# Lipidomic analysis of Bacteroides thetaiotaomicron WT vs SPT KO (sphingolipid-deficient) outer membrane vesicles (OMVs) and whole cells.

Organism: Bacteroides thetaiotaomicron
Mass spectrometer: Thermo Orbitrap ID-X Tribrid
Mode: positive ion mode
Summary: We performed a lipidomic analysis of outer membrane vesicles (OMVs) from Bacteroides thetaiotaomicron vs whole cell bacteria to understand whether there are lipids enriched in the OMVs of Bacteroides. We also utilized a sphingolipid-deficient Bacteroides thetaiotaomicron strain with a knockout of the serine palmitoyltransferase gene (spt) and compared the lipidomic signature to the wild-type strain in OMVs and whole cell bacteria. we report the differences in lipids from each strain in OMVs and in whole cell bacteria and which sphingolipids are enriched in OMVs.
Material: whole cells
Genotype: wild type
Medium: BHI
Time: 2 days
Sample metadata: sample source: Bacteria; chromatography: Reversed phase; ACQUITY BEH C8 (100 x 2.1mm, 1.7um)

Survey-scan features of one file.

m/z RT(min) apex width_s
285.174 5.00 7.5e4 2
335.151 5.01 1.6e5 3
421.187 5.01 1.1e5 12
430.389 5.01 3.7e5 2
864.526 5.01 1.6e5 3
820.500 5.01 1.3e5 3
369.298 5.01 8.6e4 2
532.337 5.01 8.6e4 2
776.473 5.03 1.3e5 3
322.272 5.03 5.3e5 3
300.290 5.03 4.8e5 3
732.447 5.03 7.9e4 3
400.379 5.04 7.9e4 3
688.421 5.04 7.8e4 2
333.300 5.05 1.1e5 3
371.101 5.05 1.0e5 3
355.070 5.05 9.2e4 3
311.256 5.07 2.0e5 2
699.474 5.07 7.6e4 3
278.245 5.09 2.9e5 2
670.412 5.09 1.8e5 4
549.918 5.09 9.1e4 6
383.277 5.11 1.8e5 2
378.322 5.11 1.0e5 3
253.128 5.11 2.3e5 3
449.347 5.11 1.9e5 2
549.416 5.11 1.5e5 6
482.882 5.11 1.3e5 13
471.329 5.11 8.5e4 3
405.321 5.11 7.8e4 3
730.532 5.12 2.8e5 3
774.558 5.12 1.1e5 2
454.867 5.15 1.8e5 119
468.867 5.15 1.4e5 13
302.938 5.15 1.2e5 43
352.925 5.15 1.1e5 44
288.922 5.15 9.4e4 14
270.279 5.15 7.6e4 3
420.912 5.16 9.3e4 34
295.261 5.17 2.5e5 3
